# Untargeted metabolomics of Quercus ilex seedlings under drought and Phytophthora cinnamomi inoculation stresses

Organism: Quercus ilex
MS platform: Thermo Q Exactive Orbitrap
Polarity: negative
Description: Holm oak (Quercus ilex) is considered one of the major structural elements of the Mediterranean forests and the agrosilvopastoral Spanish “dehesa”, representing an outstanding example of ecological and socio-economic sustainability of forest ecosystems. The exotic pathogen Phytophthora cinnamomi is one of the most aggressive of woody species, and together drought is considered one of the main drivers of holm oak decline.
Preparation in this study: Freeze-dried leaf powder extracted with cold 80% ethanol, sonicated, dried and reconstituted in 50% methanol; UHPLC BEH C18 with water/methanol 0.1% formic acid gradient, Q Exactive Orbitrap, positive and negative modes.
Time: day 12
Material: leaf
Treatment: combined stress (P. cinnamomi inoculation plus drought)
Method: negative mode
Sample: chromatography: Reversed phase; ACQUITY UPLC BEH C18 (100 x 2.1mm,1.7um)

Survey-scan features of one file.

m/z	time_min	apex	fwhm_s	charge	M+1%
593.281	7.01	5.0e5	4	-	-
613.229	7.01	5.0e5	3	-	-
587.231	7.01	4.6e5	7	-	-
559.179	7.02	2.5e6	4	1	26
333.109	7.02	1.1e6	3	-	-
643.183	7.02	9.3e5	3	-	-
547.239	7.02	8.6e5	12	1	35
497.180	7.02	8.2e5	4	-	-
1021.601	7.02	7.9e5	3	1	44
105.522	7.02	7.2e5	3	-	-
595.201	7.02	7.1e5	4	-	-
511.181	7.02	7.1e5	4	1	27
113.555	7.02	6.8e5	7	-	-
105.520	7.02	6.8e5	3	-	-
112.419	7.02	6.7e5	3	-	-
579.138	7.02	5.3e5	4	-	-
627.167	7.02	4.8e5	5	1	23
112.982	7.04	2.3e6	10	-	-
939.642	7.04	2.3e6	3	1	51
1017.658	7.04	2.0e6	3	1	63
565.250	7.04	1.8e6	4	1	33
1035.617	7.04	1.1e6	4	1	64
479.192	7.04	1.1e6	3	-	-
1001.642	7.04	1.1e6	3	1	59
657.276	7.04	7.6e5	5	-	-
711.396	7.04	7.4e5	4	-	-
557.183	7.04	4.8e5	11	-	-
633.236	7.04	4.5e5	3	-	-
809.302	7.05	1.3e6	4	1	45
523.239	7.05	1.1e6	4	-	-
527.249	7.05	8.7e5	4	-	-
619.180	7.05	8.0e5	5	-	-
405.213	7.05	6.0e5	5	-	-
569.354	7.06	2.8e6	5	1	29
513.197	7.06	2.3e6	4	1	30
511.239	7.06	1.5e6	4	1	22
433.208	7.06	1.4e6	4	1	20
637.341	7.06	1.0e6	5	1	39
627.190	7.06	1.0e6	3	-	-
571.180	7.06	9.4e5	5	1	30
579.227	7.06	7.6e5	3	-	-
545.222	7.06	6.5e5	5	-	-
587.195	7.08	3.5e6	6	1	26
653.151	7.08	2.6e6	4	1	33
495.208	7.08	1.2e6	3	-	-
473.202	7.08	1.0e6	6	1	23
529.265	7.08	5.0e5	3	-	-
767.144	7.08	4.9e5	3	-	-
607.239	7.08	4.8e5	3	-	-
183.102	7.09	3.2e6	4	-	-
531.114	7.09	3.2e6	4	1	25
607.204	7.09	2.4e6	4	-	-
637.247	7.09	2.0e6	4	1	33
435.224	7.09	1.4e6	4	-	-
463.219	7.09	1.2e6	6	1	22
487.218	7.09	9.8e5	6	-	-
475.219	7.09	8.9e5	8	-	-
667.237	7.09	8.3e5	3	-	-
503.211	7.09	8.1e5	4	-	-
567.244	7.09	6.9e5	4	1	33
112.418	7.09	5.3e5	12	-	-
509.223	7.09	5.3e5	5	-	-
531.205	7.09	5.0e5	7	-	-
251.090	7.09	4.4e5	3	-	-
223.134	7.11	1.5e6	4	-	-
481.171	7.11	1.4e6	4	1	31
335.111	7.11	8.3e5	3	-	-
589.169	7.11	8.0e5	3	-	-
289.106	7.11	7.3e5	4	-	-
617.261	7.11	6.6e5	3	-	-
365.100	7.11	5.6e5	3	-	-
527.169	7.11	5.5e5	3	-	-
825.296	7.11	4.3e5	3	-	-
485.166	7.12	1.3e6	4	1	26
475.124	7.12	1.3e6	3	-	-
519.243	7.12	1.2e6	12	1	30
737.133	7.12	1.1e6	3	1	35
441.192	7.12	5.5e5	6	-	-
497.166	7.13	3.0e6	4	1	23
529.169	7.13	2.8e6	4	1	23
513.231	7.13	2.5e6	4	1	28
273.077	7.13	1.5e6	3	-	-
563.143	7.13	1.4e6	4	1	25
467.169	7.13	1.3e6	4	-	-
583.166	7.13	1.2e6	4	1	28
559.218	7.13	1.2e6	3	-	-
613.172	7.13	1.0e6	4	-	-
511.218	7.13	9.8e5	5	-	-
597.156	7.13	7.5e5	4	-	-
501.197	7.13	6.6e5	5	-	-
515.213	7.13	5.7e5	4	-	-
517.229	7.13	5.6e5	18	-	-
549.128	7.13	5.5e5	4	-	-
581.223	7.13	4.4e5	11	1	32
493.229	7.15	1.1e6	4	-	-
643.166	7.15	9.3e5	4	-	-
632.274	7.15	8.6e5	7	-	-
493.208	7.15	8.6e5	3	1	34
597.255	7.15	7.6e5	6	1	35
531.223	7.15	7.2e5	4	-	-
599.271	7.15	4.4e5	4	-	-
593.130	7.16	3.0e6	4	-	-
243.160	7.16	2.3e6	10	1	12
117.929	7.16	2.0e6	7	-	-
603.266	7.16	1.7e6	4	1	26
569.202	7.16	1.1e6	3	1	33
565.228	7.16	8.6e5	5	-	-
671.254	7.16	5.8e5	3	-	-
603.244	7.16	5.1e5	4	-	-
505.172	7.16	4.4e5	6	-	-
567.338	7.17	4.3e6	4	1	31
452.167	7.17	2.6e6	4	1	21
795.287	7.17	2.3e6	3	1	40
455.213	7.17	1.9e6	3	-	-
727.257	7.17	7.4e5	3	-	-
523.200	7.17	6.8e5	3	-	-
299.186	7.17	5.7e5	4	-	-
567.135	7.17	5.7e5	3	-	-
507.245	7.17	5.6e5	5	-	-
507.225	7.17	5.4e5	12	1	35
739.281	7.17	5.2e5	3	-	-
613.250	7.17	4.7e5	3	-	-
573.218	7.19	3.5e6	3	1	27
441.138	7.19	3.1e6	4	1	20
675.359	7.19	3.1e6	4	1	34
489.268	7.19	1.9e6	20	-	-
611.195	7.19	1.9e6	3	1	36
635.326	7.19	1.8e6	4	1	29
809.302	7.19	1.1e6	3	-	-
531.206	7.19	5.2e5	4	-	-
521.331	7.19	5.0e5	3	-	-
445.208	7.20	2.3e6	4	1	26
543.185	7.20	1.5e6	5	1	22
627.265	7.20	1.5e6	10	1	33
419.229	7.20	1.1e6	4	-	-
587.195	7.20	9.5e5	6	1	35
481.185	7.20	7.4e5	4	-	-
577.159	7.20	6.8e5	5	1	42
487.217	7.20	5.1e5	4	-	-
619.333	7.22	2.2e6	5	1	39
615.244	7.22	2.0e6	3	1	33
78.959	7.22	1.8e6	24	-	-
152.978	7.22	1.6e6	117	-	-
571.200	7.22	1.3e6	4	1	29
573.181	7.22	1.2e6	3	-	-
587.174	7.22	1.2e6	4	-	-
236.096	7.22	1.2e6	3	-	-
201.113	7.22	1.0e6	3	-	-
479.214	7.22	7.2e5	4	-	-
525.174	7.22	6.3e5	4	-	-
539.213	7.22	5.9e5	4	-	-
671.178	7.22	5.9e5	3	-	-
621.149	7.22	5.0e5	3	-	-
467.213	7.22	4.5e5	6	-	-
477.234	7.23	2.8e6	4	1	23
589.249	7.23	9.7e5	5	-	-
463.255	7.23	7.9e5	9	-	-
496.209	7.23	5.6e5	8	-	-
537.254	7.23	4.4e5	3	-	-
223.134	7.24	1.1e6	7	-	-
529.227	7.24	7.2e5	6	1	33
112.982	7.26	2.4e6	15	-	-
461.239	7.26	2.2e6	6	1	19
525.234	7.26	2.1e6	4	1	30
545.223	7.26	1.9e6	4	1	26
195.066	7.26	1.4e6	3	-	-
575.232	7.26	7.9e5	3	-	-
767.271	7.26	7.7e5	3	-	-
555.224	7.26	6.6e5	5	-	-
216.013	7.26	4.7e5	27	-	-
629.185	7.27	2.2e6	7	1	35
589.211	7.27	2.1e6	4	1	31
475.218	7.27	1.7e6	5	1	30
611.270	7.27	1.3e6	4	1	41
615.265	7.27	1.0e6	3	-	-
603.265	7.27	8.2e5	5	-	-
531.114	7.27	7.7e5	7	1	33
583.239	7.27	6.6e5	5	-	-
405.213	7.27	6.1e5	3	-	-
573.195	7.27	5.6e5	3	-	-
533.260	7.27	5.2e5	6	-	-
469.229	7.27	5.0e5	3	-	-
471.150	7.27	4.8e5	3	-	-
407.301	7.28	3.5e6	3	1	21
505.229	7.28	2.3e6	5	1	30
561.291	7.28	1.8e6	6	1	27
617.317	7.28	1.7e6	8	1	34
595.239	7.28	1.6e6	4	1	37
241.144	7.28	1.4e6	3	-	-
725.223	7.28	1.1e6	4	1	44
537.234	7.28	9.4e5	3	1	42
631.333	7.28	8.8e5	3	1	43
441.192	7.28	8.4e5	6	1	38
527.250	7.28	8.1e5	4	-	-
112.419	7.28	7.0e5	13	-	-
475.289	7.28	6.0e5	4	-	-
633.236	7.28	5.6e5	4	-	-
602.232	7.28	5.0e5	10	-	-
629.279	7.28	4.5e5	17	-	-
593.130	7.30	3.2e6	4	1	35
565.249	7.30	2.5e6	5	1	30
545.201	7.30	1.6e6	4	1	20
599.234	7.30	1.2e6	3	1	30
579.174	7.30	9.0e5	3	1	31
483.200	7.30	8.8e5	3	-	-
113.556	7.30	7.0e5	19	-	-
535.275	7.30	6.5e5	5	-	-
575.307	7.30	6.3e5	5	1	32
639.135	7.30	5.3e5	3	-	-
578.290	7.30	4.8e5	6	-	-
521.203	7.30	4.6e5	3	-	-
707.122	7.30	4.6e5	4	-	-
491.284	7.31	2.4e6	9	-	-
423.296	7.31	2.3e6	6	1	20
593.281	7.31	1.1e6	4	-	-
549.255	7.31	9.4e5	5	1	27
571.218	7.31	6.9e5	5	1	35
775.318	7.31	6.9e5	4	1	46
267.123	7.31	6.3e5	5	-	-
209.095	7.31	6.1e5	5	-	-
499.181	7.31	4.6e5	11	-	-
445.244	7.32	4.1e6	5	1	25
115.921	7.32	2.6e6	28	-	-
389.182	7.32	1.6e6	4	-	-
513.231	7.32	1.1e6	5	1	23
493.171	7.32	9.8e5	3	-	-
179.108	7.32	7.8e5	4	-	-
553.229	7.32	5.7e5	6	-	-
515.213	7.32	5.6e5	5	-	-
415.197	7.32	4.4e5	6	-	-
501.198	7.32	4.4e5	5	-	-
257.082	7.34	4.1e6	4	-	-
371.074	7.34	3.5e6	4	1	22
441.138	7.34	1.9e6	5	-	-
507.244	7.34	1.2e6	4	1	31
165.092	7.34	9.7e5	4	-	-
327.145	7.34	8.8e5	4	-	-
651.136	7.34	7.8e5	4	-	-
207.103	7.34	5.2e5	3	-	-
633.258	7.35	2.0e6	4	1	34
601.229	7.35	1.4e6	10	-	-
503.213	7.35	7.0e5	7	-	-
479.213	7.35	6.3e5	4	-	-
693.278	7.35	5.7e5	3	-	-
112.982	7.37	2.3e6	11	-	-
663.263	7.37	2.3e6	4	1	38
551.271	7.37	9.0e5	8	1	29
199.134	7.37	7.5e5	3	-	-
731.252	7.37	4.4e5	3	-	-
576.199	7.38	9.4e5	4	-	-
559.180	7.38	8.7e5	6	-	-
611.270	7.38	8.2e5	5	-	-
505.208	7.38	6.9e5	4	-	-
497.180	7.38	5.5e5	5	-	-
535.219	7.38	4.5e5	3	-	-
475.289	7.39	8.7e5	9	-	-
311.148	7.39	7.4e5	4	-	-
575.270	7.39	6.6e5	29	-	-
551.213	7.39	6.2e5	8	1	36
709.380	7.39	5.2e5	3	-	-
597.291	7.41	2.3e6	3	1	36
117.929	7.41	2.1e6	3	-	-
463.255	7.41	1.9e6	4	1	25
531.242	7.41	1.1e6	5	1	34
475.218	7.41	9.7e5	4	-	-
417.213	7.41	5.1e5	4	-	-
563.143	7.41	4.7e5	7	1	39
543.185	7.42	2.4e6	4	1	21
389.182	7.42	1.6e6	4	1	21
469.229	7.42	1.6e6	3	1	20
577.159	7.42	1.2e6	5	1	31
481.185	7.42	1.2e6	5	1	27
599.213	7.42	1.1e6	4	1	30
627.189	7.42	1.1e6	4	1	23
489.234	7.42	9.9e5	5	1	25
223.097	7.42	8.8e5	4	-	-
567.243	7.42	8.1e5	4	1	39
499.255	7.42	7.0e5	4	-	-
611.172	7.42	5.0e5	5	-	-
481.225	7.42	4.5e5	5	-	-
537.216	7.42	4.3e5	7	-	-
535.276	7.43	1.7e6	5	1	28
535.202	7.43	1.3e6	5	1	28
415.161	7.43	1.0e6	4	-	-
635.326	7.43	8.9e5	12	-	-
501.234	7.43	8.7e5	4	-	-
333.138	7.45	2.1e6	3	-	-
633.258	7.45	1.7e6	4	-	-
613.286	7.45	1.0e6	4	1	33
474.307	7.45	5.2e5	4	-	-
575.195	7.46	4.2e6	4	1	23
483.200	7.46	3.6e6	4	1	24
569.354	7.46	2.6e6	9	1	30
617.317	7.46	2.2e6	7	1	31
489.268	7.46	2.0e6	4	1	24
629.204	7.46	2.0e6	4	1	30
421.281	7.46	1.6e6	5	1	17
565.159	7.46	1.4e6	4	1	36
637.341	7.46	1.3e6	8	1	34
613.188	7.46	1.2e6	4	1	30
495.187	7.46	1.2e6	4	1	27
461.203	7.46	1.1e6	5	1	29
510.219	7.46	9.4e5	4	-	-
199.134	7.46	8.7e5	4	-	-
375.275	7.46	5.2e5	4	-	-
593.153	7.46	5.1e5	5	-	-
191.071	7.46	4.9e5	3	-	-
291.121	7.47	1.5e6	4	1	14
255.160	7.47	1.4e6	4	-	-
643.277	7.47	1.1e6	4	1	36
113.557	7.47	7.7e5	6	-	-
367.116	7.47	4.8e5	3	-	-
441.138	7.49	3.2e6	4	1	18
551.250	7.49	3.1e6	4	1	33
165.092	7.49	1.3e6	5	-	-
581.260	7.49	1.2e6	4	1	34
513.231	7.49	1.2e6	4	1	25
179.108	7.49	1.0e6	4	-	-
327.145	7.49	9.2e5	4	-	-
685.379	7.49	7.0e5	5	-	-
207.102	7.49	6.4e5	4	-	-
459.187	7.49	4.6e5	4	-	-
445.244	7.50	3.1e6	4	1	23
611.307	7.50	3.0e6	4	1	33
565.250	7.50	2.3e6	4	1	30
253.106	7.50	1.8e6	4	-	-
543.244	7.50	8.4e5	4	-	-
321.093	7.50	7.7e5	4	-	-
509.239	7.50	7.1e5	9	1	26
615.265	7.50	5.0e5	4	-	-
733.307	7.50	4.6e5	10	1	47
178.978	7.50	4.5e5	130	-	-
411.069	7.52	2.1e6	4	1	24
297.077	7.52	1.3e6	3	-	-
507.224	7.52	9.7e5	4	-	-
593.130	7.52	8.1e5	4	-	-
616.280	7.52	6.8e5	3	-	-
723.320	7.52	5.3e5	3	-	-
639.244	7.53	9.4e5	4	-	-
228.160	7.53	6.9e5	4	-	-
559.276	7.54	3.0e6	14	1	27
112.982	7.54	2.6e6	20	-	-
569.224	7.54	7.2e5	4	-	-
531.243	7.54	6.0e5	7	-	-
477.234	7.54	5.6e5	6	1	29
473.203	7.54	5.0e5	4	-	-
627.264	7.56	9.7e5	4	1	34
467.192	7.56	9.5e5	4	1	25
379.270	7.56	8.2e5	4	-	-
521.223	7.56	5.0e5	6	-	-
547.239	7.57	2.4e6	4	1	26
117.929	7.57	2.2e6	11	-	-
479.156	7.57	1.6e6	6	1	21
645.274	7.57	1.5e6	4	1	31
463.255	7.57	1.0e6	7	-	-
795.287	7.58	1.8e6	5	1	48
567.243	7.58	1.1e6	5	-	-
537.234	7.58	7.2e5	9	1	29
459.223	7.58	6.8e5	10	1	29
615.227	7.58	6.2e5	7	-	-
703.128	7.58	5.4e5	4	1	39
491.193	7.58	5.3e5	3	-	-
473.273	7.60	2.3e6	4	1	30
749.133	7.60	1.8e6	5	1	41
501.161	7.60	1.8e6	3	-	-
113.556	7.60	7.9e5	7	-	-
112.419	7.60	7.8e5	10	-	-
443.228	7.60	7.2e5	9	1	23
491.232	7.60	5.9e5	4	-	-
603.265	7.60	5.0e5	5	-	-
115.921	7.61	2.9e6	6	-	-
667.222	7.61	2.3e6	4	1	32
225.113	7.61	1.6e6	4	1	13
545.200	7.61	1.4e6	5	1	24
613.191	7.61	1.2e6	7	1	28
315.181	7.61	9.4e5	3	-	-
579.175	7.61	8.6e5	4	1	36
483.201	7.61	7.9e5	4	-	-
651.206	7.61	7.1e5	2	-	-
573.291	7.61	5.8e5	7	1	31
553.229	7.61	5.8e5	3	-	-
629.204	7.61	5.6e5	5	-	-
117.929	7.62	2.2e6	4	-	-
101.024	7.62	9.4e5	441	-	-
643.277	7.62	7.4e5	3	1	43
657.349	7.62	5.4e5	6	1	56
557.260	7.62	5.2e5	4	1	34
78.959	7.64	1.8e6	7	-	-
483.223	7.64	1.1e6	4	1	23
685.380	7.64	9.2e5	4	1	40
482.203	7.64	5.8e5	4	-	-
241.892	7.64	5.5e5	52	-	-
267.124	7.65	3.7e6	4	1	14
469.229	7.65	2.9e6	4	1	17
405.213	7.65	9.9e5	3	-	-
537.216	7.65	8.0e5	4	-	-
567.281	7.65	6.4e5	3	-	-
289.106	7.65	5.9e5	6	-	-
461.203	7.67	3.1e6	5	1	25
529.190	7.67	6.6e5	5	-	-
